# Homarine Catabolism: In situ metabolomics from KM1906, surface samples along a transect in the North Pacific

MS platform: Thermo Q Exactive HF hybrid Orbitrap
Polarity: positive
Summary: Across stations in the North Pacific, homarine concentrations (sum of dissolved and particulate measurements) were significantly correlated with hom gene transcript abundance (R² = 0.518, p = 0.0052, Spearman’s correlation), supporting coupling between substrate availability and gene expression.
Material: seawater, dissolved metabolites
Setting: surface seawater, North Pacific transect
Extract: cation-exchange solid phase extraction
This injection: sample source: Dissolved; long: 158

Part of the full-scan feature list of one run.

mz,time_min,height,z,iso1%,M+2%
136.051,6.30,5.2e4,-,-,-
315.301,6.30,3.9e4,-,-,-
155.118,6.30,2.3e4,-,-,-
371.327,6.30,2.0e4,-,-,-
129.103,6.30,1.8e4,-,-,-
160.023,6.30,1.7e4,-,-,-
149.117,6.30,1.7e4,-,-,-
166.117,6.30,1.6e4,-,-,-
261.144,6.30,1.5e4,-,-,-
123.117,6.32,2.1e4,-,-,-
181.015,6.32,2.1e4,-,-,-
110.060,6.32,1.8e4,-,-,-
218.212,6.32,1.8e4,-,-,-
136.076,6.35,1.8e4,-,-,-
225.033,6.36,3.8e4,-,-,-
214.984,6.36,1.8e4,-,-,-
122.072,6.36,1.7e4,-,-,-
132.121,6.36,1.7e4,-,-,-
533.281,6.36,1.5e4,-,-,-
313.176,6.38,2.8e4,-,-,-
178.107,6.40,1.8e4,-,-,-
334.311,6.40,1.5e4,-,-,-
112.062,6.41,6.0e4,-,-,-
188.032,6.41,3.0e4,-,-,-
160.133,6.43,1.6e4,-,-,-
234.134,6.43,1.5e4,-,-,-
142.086,6.44,2.1e4,-,-,-
212.165,6.44,1.8e4,-,-,-
88.022,6.44,1.6e4,-,-,-
208.118,6.44,1.6e4,-,-,-
297.042,6.44,1.5e4,-,-,-
126.075,6.46,1.8e4,-,-,-
126.055,6.47,3.8e4,-,-,-
137.107,6.47,1.9e4,-,-,-
156.102,6.49,1.8e4,-,-,-
289.249,6.51,2.6e4,-,-,-
358.234,6.51,1.6e4,-,-,-
234.918,6.52,1.7e4,-,-,-
401.888,6.52,1.6e4,-,-,-
104.037,6.52,1.5e4,-,-,-
336.326,6.54,6.5e4,-,-,-
209.013,6.54,2.3e4,-,-,-
180.982,6.54,1.6e4,-,-,-
166.050,6.58,5.4e4,-,-,-
148.039,6.58,2.6e4,-,-,-
316.285,6.58,1.9e4,-,-,-
552.872,6.58,1.8e4,-,-,-
445.165,6.58,1.5e4,-,-,-
198.149,6.60,2.4e4,-,-,-
148.087,6.60,1.5e4,-,-,-
133.064,6.61,1.5e4,-,-,-
217.061,6.63,2.0e4,-,-,-
306.181,6.63,1.7e4,-,-,-
168.123,6.63,1.5e4,-,-,-
261.144,6.63,1.5e4,-,-,-
141.066,6.65,3.8e4,-,-,-
215.045,6.65,1.9e4,-,-,-
240.233,6.65,1.5e4,-,-,-
181.015,6.65,1.5e4,-,-,-
137.046,6.66,7.4e4,-,-,-
243.055,6.68,1.9e4,-,-,-
188.092,6.68,1.9e4,-,-,-
132.066,6.69,1.9e4,-,-,-
432.239,6.71,2.0e4,-,-,-
196.108,6.72,2.0e4,-,-,-
198.113,6.72,1.9e4,-,-,-
366.373,6.72,1.8e4,-,-,-
457.069,6.74,3.6e4,-,-,-
195.088,6.74,3.3e4,-,-,-
193.134,6.74,2.7e4,-,-,-
126.066,6.74,2.1e4,-,-,-
330.959,6.74,1.9e4,-,-,-
269.057,6.75,4.4e4,-,-,-
73.066,6.75,1.8e4,-,-,-
183.102,6.75,1.6e4,-,-,-
351.945,6.75,1.5e4,-,-,-
285.974,6.77,4.5e4,-,-,-
188.966,6.77,1.6e4,-,-,-
154.086,6.79,2.1e4,-,-,-
98.091,6.80,1.9e4,-,-,-
100.040,6.80,1.7e4,-,-,-
140.034,6.82,2.3e4,-,-,-
143.107,6.82,1.9e4,-,-,-
109.065,6.82,1.8e4,-,-,-
118.052,6.83,3.4e4,-,-,-
165.139,6.83,1.9e4,-,-,-
278.212,6.83,1.8e4,-,-,-
142.004,6.83,1.5e4,-,-,-
216.160,6.83,1.5e4,-,-,-
468.973,6.85,2.9e4,-,-,-
128.071,6.85,2.0e4,-,-,-
141.091,6.85,2.0e4,-,-,-
168.123,6.85,1.5e4,-,-,-
246.134,6.85,1.5e4,-,-,-
144.102,6.86,6.5e4,-,-,-
162.113,6.86,3.0e4,-,-,-
140.082,6.86,2.5e4,-,-,-
122.072,6.86,2.0e4,-,-,-
160.097,6.86,1.9e4,-,-,-
228.123,6.86,1.9e4,-,-,-
183.149,6.86,1.6e4,-,-,-
114.067,6.86,1.5e4,-,-,-
354.337,6.88,3.6e4,-,-,-
242.045,6.88,2.0e4,-,-,-
114.055,6.88,2.0e4,-,-,-
399.395,6.88,2.0e4,-,-,-
208.181,6.88,1.8e4,-,-,-
399.146,6.88,1.6e4,-,-,-
246.099,6.88,1.6e4,-,-,-
259.170,6.88,1.6e4,-,-,-
227.212,6.88,1.6e4,-,-,-
172.097,6.89,3.5e4,-,-,-
355.369,6.89,3.4e4,-,-,-
234.134,6.89,2.2e4,-,-,-
709.515,6.89,1.5e4,-,-,-
97.065,6.91,1.9e4,-,-,-
482.406,6.91,1.5e4,-,-,-
117.103,6.92,2.6e4,-,-,-
121.040,6.92,1.6e4,-,-,-
213.114,6.92,1.5e4,-,-,-
288.012,6.92,1.5e4,-,-,-
118.052,6.94,7.7e4,-,-,-
153.077,6.94,2.0e4,-,-,-
170.154,6.96,1.8e4,-,-,-
384.110,6.97,2.6e4,-,-,-
251.985,6.97,1.5e4,-,-,-
326.057,6.99,3.6e4,-,-,-
401.125,6.99,2.4e4,-,-,-
330.264,6.99,2.1e4,-,-,-
709.515,6.99,1.9e4,-,-,-
142.077,6.99,1.7e4,-,-,-
127.112,6.99,1.7e4,-,-,-
230.065,6.99,1.6e4,-,-,-
162.106,6.99,1.5e4,-,-,-
142.086,6.99,1.5e4,-,-,-
126.128,6.99,1.5e4,-,-,-
77.073,7.00,3.6e4,-,-,-
145.097,7.00,1.7e4,-,-,-
168.066,7.00,1.7e4,-,-,-
244.118,7.00,1.7e4,-,-,-
416.374,7.00,1.5e4,-,-,-
226.211,7.02,2.3e4,-,-,-
234.918,7.02,2.0e4,-,-,-
113.060,7.02,1.6e4,-,-,-
63.064,7.03,2.2e4,-,-,-
242.223,7.03,2.2e4,-,-,-
78.081,7.03,2.1e4,-,-,-
99.038,7.03,1.8e4,-,-,-
275.278,7.03,1.8e4,-,-,-
230.175,7.05,1.8e4,-,-,-
233.090,7.06,7.2e4,-,-,-
119.053,7.06,6.9e4,-,-,-
360.181,7.06,3.1e4,-,-,-
216.142,7.06,2.5e4,-,-,-
249.124,7.06,2.3e4,-,-,-
165.139,7.06,1.5e4,-,-,-
110.060,7.08,2.2e4,-,-,-
340.348,7.08,2.0e4,-,-,-
105.069,7.08,1.6e4,-,-,-
178.050,7.09,2.5e4,-,-,-
162.985,7.09,1.9e4,-,-,-
456.883,7.09,1.8e4,-,-,-
166.086,7.09,1.5e4,-,-,-
150.128,7.09,1.5e4,-,-,-
137.107,7.11,1.6e4,-,-,-
157.097,7.13,5.9e4,-,-,-
193.095,7.13,3.6e4,-,-,-
552.872,7.13,2.3e4,-,-,-
104.107,7.13,2.1e4,-,-,-
166.975,7.13,2.1e4,-,-,-
200.968,7.13,2.0e4,-,-,-
73.066,7.13,1.9e4,-,-,-
126.092,7.13,1.8e4,-,-,-
99.025,7.13,1.7e4,-,-,-
180.102,7.13,1.5e4,-,-,-
107.061,7.14,3.6e4,-,-,-
106.066,7.14,2.7e4,-,-,-
156.991,7.14,2.6e4,-,-,-
151.112,7.14,1.9e4,-,-,-
146.081,7.14,1.7e4,-,-,-
260.151,7.16,5.0e4,-,-,-
96.056,7.16,4.6e4,-,-,-
120.056,7.16,4.5e4,-,-,-
85.051,7.16,4.2e4,-,-,-
148.112,7.16,3.8e4,-,-,-
84.056,7.16,3.6e4,-,-,-
256.166,7.16,3.4e4,-,-,-
108.081,7.16,3.1e4,-,-,-
186.185,7.16,2.3e4,-,-,-
136.112,7.16,2.2e4,-,-,-
186.197,7.16,2.1e4,-,-,-
155.118,7.16,2.0e4,-,-,-
120.081,7.16,1.7e4,-,-,-
70.041,7.16,1.6e4,-,-,-
80.949,7.16,1.6e4,-,-,-
256.059,7.17,2.9e4,-,-,-
84.081,7.17,2.4e4,-,-,-
224.113,7.17,2.2e4,-,-,-
97.065,7.17,2.2e4,-,-,-
112.040,7.17,2.2e4,-,-,-
445.166,7.17,2.1e4,-,-,-
127.075,7.17,2.0e4,-,-,-
117.139,7.17,1.9e4,-,-,-
304.176,7.17,1.7e4,-,-,-
137.057,7.19,2.6e4,-,-,-
98.090,7.19,2.5e4,-,-,-
258.040,7.19,2.0e4,-,-,-
136.062,7.19,1.8e4,-,-,-
128.144,7.19,1.7e4,-,-,-
143.107,7.19,1.6e4,-,-,-
216.123,7.19,1.5e4,-,-,-
68.050,7.20,2.3e4,-,-,-
179.064,7.20,2.1e4,-,-,-
95.019,7.20,2.0e4,-,-,-
160.023,7.20,1.8e4,-,-,-
167.107,7.22,3.4e4,-,-,-
115.076,7.22,2.8e4,-,-,-
181.122,7.22,2.4e4,-,-,-
313.176,7.22,2.3e4,-,-,-
425.267,7.22,2.2e4,-,-,-
469.939,7.22,2.1e4,-,-,-
122.072,7.22,2.0e4,-,-,-
211.096,7.22,1.8e4,-,-,-
226.053,7.23,3.7e4,-,-,-
91.051,7.23,3.6e4,-,-,-
171.102,7.23,2.6e4,-,-,-
199.054,7.23,2.5e4,-,-,-
243.207,7.23,2.1e4,-,-,-
114.105,7.23,1.6e4,-,-,-
258.080,7.25,7.0e4,-,-,-
180.380,7.25,4.4e4,-,-,-
104.969,7.25,3.5e4,-,-,-
399.891,7.25,3.4e4,-,-,-
164.137,7.25,3.0e4,-,-,-
113.071,7.25,2.7e4,-,-,-
135.011,7.25,2.0e4,-,-,-
125.096,7.25,1.9e4,-,-,-
235.081,7.26,6.0e4,-,-,-
144.928,7.26,4.2e4,-,-,-
187.127,7.26,3.0e4,-,-,-
401.888,7.26,2.6e4,-,-,-
142.080,7.28,5.6e4,-,-,-
136.994,7.28,4.6e4,-,-,-
240.919,7.28,3.4e4,-,-,-
127.087,7.28,3.3e4,-,-,-
147.081,7.28,3.2e4,-,-,-
136.051,7.28,3.0e4,-,-,-
178.123,7.28,2.7e4,-,-,-
180.385,7.28,1.6e4,-,-,-
225.135,7.29,2.3e4,-,-,-
110.072,7.31,4.3e4,-,-,-
148.097,7.31,3.8e4,-,-,-
256.059,7.31,3.4e4,-,-,-
84.058,7.31,3.3e4,-,-,-
322.910,7.31,2.8e4,-,-,-
251.223,7.31,2.6e4,-,-,-
382.877,7.31,2.5e4,-,-,-
123.935,7.31,1.8e4,-,-,-
90.092,7.32,7.1e4,-,-,-
207.018,7.32,5.3e4,-,-,-
227.299,7.32,3.9e4,-,-,-
154.050,7.32,3.7e4,-,-,-
93.045,7.32,3.2e4,-,-,-
213.094,7.32,3.2e4,-,-,-
289.248,7.32,2.7e4,-,-,-
220.133,7.34,6.5e4,-,-,-
115.948,7.34,5.3e4,-,-,-
60.058,7.34,4.9e4,-,-,-
227.296,7.34,4.8e4,-,-,-
181.646,7.34,4.4e4,-,-,-
168.946,7.34,4.0e4,-,-,-
152.071,7.34,3.9e4,-,-,-
316.188,7.34,3.7e4,-,-,-
133.134,7.34,3.6e4,-,-,-
248.164,7.34,3.3e4,-,-,-
148.035,7.34,3.3e4,-,-,-
175.072,7.34,3.3e4,-,-,-
90.917,7.34,3.1e4,-,-,-
150.965,7.34,3.1e4,-,-,-
138.066,7.34,3.1e4,-,-,-
174.113,7.34,2.9e4,-,-,-
103.087,7.35,5.0e4,-,-,-
478.865,7.35,4.9e4,-,-,-
354.099,7.35,3.9e4,-,-,-
178.986,7.37,4.3e4,-,-,-
135.102,7.37,4.0e4,-,-,-
239.065,7.37,3.7e4,-,-,-
151.097,7.37,3.0e4,-,-,-
354.051,7.38,7.1e4,-,-,-
106.053,7.38,3.4e4,-,-,-
67.042,7.38,3.4e4,-,-,-
62.073,7.38,1.9e4,-,-,-
86.097,7.40,5.9e4,-,-,-
329.280,7.40,5.4e4,-,-,-
98.024,7.40,4.1e4,-,-,-
174.055,7.40,3.4e4,-,-,-
108.927,7.40,3.3e4,-,-,-
360.181,7.40,3.0e4,-,-,-
106.948,7.40,2.7e4,-,-,-
125.091,7.41,5.5e4,-,-,-
163.001,7.41,5.2e4,-,-,-
193.095,7.41,4.3e4,-,-,-
144.138,7.41,4.1e4,-,-,-
183.161,7.41,2.9e4,-,-,-
358.201,7.43,4.1e4,-,-,-
191.054,7.43,4.0e4,-,-,-
193.002,7.43,3.7e4,-,-,-
213.160,7.43,2.7e4,-,-,-
222.113,7.43,2.5e4,-,-,-
109.076,7.43,2.1e4,-,-,-
69.045,7.44,4.4e4,-,-,-
120.093,7.44,3.6e4,-,-,-
162.985,7.44,3.1e4,-,-,-
285.201,7.44,3.0e4,-,-,-
242.046,7.44,2.8e4,-,-,-
117.103,7.44,2.2e4,-,-,-
142.080,7.46,4.1e4,-,-,-
172.153,7.46,3.7e4,-,-,-
98.985,7.46,2.9e4,-,-,-
330.264,7.46,2.5e4,-,-,-
148.040,7.46,1.9e4,-,-,-
112.087,7.47,3.5e4,-,-,-
214.984,7.47,2.9e4,-,-,-
127.087,7.47,2.7e4,-,-,-
127.051,7.47,2.5e4,-,-,-
195.088,7.49,3.7e4,-,-,-
420.333,7.49,3.2e4,-,-,-
140.107,7.49,2.3e4,-,-,-
78.956,7.49,2.2e4,-,-,-
127.075,7.49,2.1e4,-,-,-
141.066,7.50,6.3e4,-,-,-
424.264,7.50,6.1e4,-,-,-
151.050,7.50,5.5e4,-,-,-
116.035,7.50,4.9e4,-,-,-
240.952,7.50,3.3e4,-,-,-
357.099,7.50,2.2e4,-,-,-
177.063,7.50,2.1e4,-,-,-
126.105,7.52,4.8e4,-,-,-
182.153,7.52,2.7e4,-,-,-
211.108,7.52,2.6e4,-,-,-
226.211,7.52,2.3e4,-,-,-
176.139,7.54,6.9e4,-,-,-
430.058,7.54,5.1e4,-,-,-
414.951,7.54,3.5e4,-,-,-
118.421,7.55,3.4e4,-,-,-
117.754,7.55,2.8e4,-,-,-
258.962,7.55,2.5e4,-,-,-
133.105,7.55,2.5e4,-,-,-
110.061,7.55,2.4e4,-,-,-
116.053,7.55,1.7e4,-,-,-
335.978,7.57,5.6e4,-,-,-
234.185,7.57,4.1e4,-,-,-
186.953,7.57,3.7e4,-,-,-
122.097,7.57,3.4e4,-,-,-
191.045,7.57,3.4e4,-,-,-
118.154,7.57,3.3e4,-,-,-
244.264,7.57,3.1e4,-,-,-
141.091,7.57,2.1e4,-,-,-
164.092,7.58,2.2e4,-,-,-
169.097,7.58,1.9e4,-,-,-
153.077,7.58,1.8e4,-,-,-
145.097,7.58,1.7e4,-,-,-
185.154,7.58,1.5e4,-,-,-
191.139,7.60,3.2e4,-,-,-
144.077,7.60,3.2e4,-,-,-
122.060,7.60,2.2e4,-,-,-
66.035,7.60,2.0e4,-,-,-
126.055,7.60,1.7e4,-,-,-
104.037,7.60,1.6e4,-,-,-
160.023,7.61,2.3e4,-,-,-
101.080,7.61,2.3e4,-,-,-
708.512,7.61,2.2e4,-,-,-
243.207,7.61,2.0e4,-,-,-
330.264,7.61,2.0e4,-,-,-
139.112,7.61,1.6e4,-,-,-
289.249,7.63,2.4e4,-,-,-
276.157,7.63,2.4e4,-,-,-
117.139,7.63,2.1e4,-,-,-
129.077,7.63,1.7e4,-,-,-
230.065,7.63,1.7e4,-,-,-
182.048,7.63,1.7e4,-,-,-
111.081,7.63,1.6e4,-,-,-
126.066,7.64,3.4e4,-,-,-
142.080,7.64,3.2e4,-,-,-
116.127,7.64,2.5e4,-,-,-
174.113,7.64,2.4e4,-,-,-
180.102,7.64,2.3e4,-,-,-
246.243,7.64,2.3e4,-,-,-
324.217,7.64,2.1e4,-,-,-
113.060,7.64,2.1e4,-,-,-
185.165,7.64,2.1e4,-,-,-
332.186,7.64,2.1e4,-,-,-
342.107,7.64,2.0e4,-,-,-
680.481,7.64,1.9e4,-,-,-
128.143,7.64,1.7e4,-,-,-
132.077,7.64,1.7e4,-,-,-
111.044,7.66,6.7e4,-,-,-
151.097,7.66,2.6e4,-,-,-
200.968,7.66,2.0e4,-,-,-
261.144,7.66,1.8e4,-,-,-
